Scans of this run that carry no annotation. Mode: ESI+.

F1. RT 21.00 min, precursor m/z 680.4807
369.3193 [10%] 395.3493 [5%] 493.4915 [7%] 530.4204 [6%] 535.4827 [42%] 548.6417 [6%] 557.6002 [29%] 568.2429 [9%] 577.3268 [9%] 582.8817 [5%] 595.1631 [10%] 620.0831 [7%] 620.7690 [9%] 621.7480 [8%] 622.5372 [8%] 623.6204 [16%] 624.3858 [20%] 644.5449 [9%] 645.3567 [7%] 662.5566 [43%] 663.5165 [100%] 671.6923 [13%]

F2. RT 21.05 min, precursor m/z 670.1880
147.0661 [8%] 149.0453 [24%] 167.0558 [2%] 207.0329 [9%] 221.0849 [39%] 225.0435 [22%] 239.0956 [10%] 266.9997 [8%] 281.0519 [16%] 285.0104 [16%] 295.1037 [3%] 299.0625 [11%] 324.9875 [2%] 341.0187 [100%] 355.0708 [56%] 359.0295 [63%] 400.9855 [16%] 415.0389 [3%] 418.9965 [4%] 429.0898 [32%] 475.0049 [7%] 489.0573 [2%]

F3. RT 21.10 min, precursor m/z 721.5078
184.1588 [100%] 185.0381 [29%] 186.1130 [14%] 237.1794 [7%] 239.1371 [29%] 285.2696 [9%] 311.3125 [9%] 407.2021 [14%] 415.4263 [7%] 480.5570 [20%] 490.1675 [14%] 573.4918 [12%] 575.2068 [14%] 580.4973 [18%] 609.3080 [19%] 613.9952 [7%] 628.3952 [11%] 636.3930 [7%] 646.4200 [12%] 649.3193 [11%] 661.4178 [13%] 703.4474 [20%]

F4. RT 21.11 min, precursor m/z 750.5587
99.0906 [2%] 132.1052 [2%] 182.9741 [2%] 184.0737 [100%] 185.0775 [23%] 186.0780 [6%] 188.1973 [2%] 595.2454 [3%] 607.3897 [2%] 626.6254 [2%]

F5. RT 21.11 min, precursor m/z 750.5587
184.1176 [100%] 185.0794 [9%] 186.1353 [7%] 341.2509 [3%] 535.4108 [3%] 544.5177 [5%] 548.6669 [3%] 607.6861 [6%] 609.6010 [11%] 625.5325 [31%] 626.6309 [27%] 663.4600 [22%] 664.4860 [8%] 666.4595 [3%] 690.7692 [6%] 691.6914 [14%] 692.8546 [5%] 705.4848 [4%] 707.6401 [7%] 715.5477 [3%] 732.7292 [10%] 733.5526 [9%]

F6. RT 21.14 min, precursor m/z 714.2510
207.0207 [6%] 223.0311 [2%] 237.0471 [100%] 311.0547 [15%] 355.0361 [8%] 371.0468 [14%] 385.0692 [6%] 445.0223 [7%] 459.0937 [6%] 533.0807 [4%] 607.1148 [3%]

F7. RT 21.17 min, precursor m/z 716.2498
221.0847 [3%] 237.0800 [100%] 238.0806 [28%] 239.0766 [33%] 311.0992 [4%] 313.0964 [2%]

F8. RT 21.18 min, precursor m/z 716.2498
207.0312 [6%] 223.1142 [3%] 237.0997 [100%] 238.0797 [34%] 239.0771 [44%] 311.1002 [12%] 312.1279 [7%] 313.0750 [9%] 355.1014 [4%] 356.0613 [3%] 357.0793 [5%] 371.0991 [8%] 372.0495 [4%] 373.0765 [12%] 385.1620 [4%] 386.1327 [3%] 387.0781 [5%] 445.1262 [4%] 447.1440 [7%] 461.1326 [7%] 535.1006 [4%] 609.2366 [4%]

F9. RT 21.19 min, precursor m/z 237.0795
104.1363 [75%] 105.1240 [12%] 109.0191 [7%] 138.1478 [8%] 139.0824 [6%] 146.0239 [3%] 149.1245 [2%] 152.1143 [11%] 157.0262 [2%] 171.1934 [4%] 177.0507 [18%] 179.1531 [34%] 181.1768 [11%] 193.1104 [4%] 201.2524 [9%] 204.8457 [4%] 206.9091 [11%] 219.1684 [100%] 220.0532 [13%] 235.1385 [4%]

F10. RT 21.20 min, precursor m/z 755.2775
364.3010 [19%] 365.4074 [24%] 366.1887 [17%] 390.3517 [12%] 392.8168 [11%] 507.3106 [12%] 574.5533 [10%] 613.6641 [26%] 614.6613 [11%] 641.3981 [9%] 694.8704 [22%] 695.6408 [100%] 696.5533 [66%] 697.6780 [9%] 711.7064 [11%] 713.5560 [14%] 719.6134 [12%] 726.5111 [9%] 736.9323 [51%] 737.7499 [72%] 738.8094 [17%] 746.1897 [10%]

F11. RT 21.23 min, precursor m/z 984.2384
771.1716 [11%] 787.0682 [32%] 796.6815 [4%] 834.7106 [76%] 842.5947 [8%] 845.2571 [8%] 859.3224 [4%] 861.1966 [4%] 875.3472 [6%] 876.5148 [26%] 877.2048 [100%] 907.1386 [8%] 909.2653 [6%] 923.7356 [4%] 926.9047 [4%] 933.2397 [7%] 939.8710 [4%] 949.0844 [33%] 951.0620 [16%] 965.7226 [5%] 967.0690 [24%] 967.9617 [6%]

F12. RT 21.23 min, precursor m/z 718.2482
184.0738 [16%] 221.0846 [3%] 237.0799 [100%] 238.0805 [51%] 239.0764 [84%] 240.0776 [16%] 241.0731 [7%] 311.0980 [3%] 312.0984 [3%] 313.0962 [5%]

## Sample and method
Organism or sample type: Homo sapiens
MS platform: LTQ Velos ETD
Clinical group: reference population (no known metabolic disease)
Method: lipidomics LC-MS/MS positive mode
Material: cerebrospinal fluid
Data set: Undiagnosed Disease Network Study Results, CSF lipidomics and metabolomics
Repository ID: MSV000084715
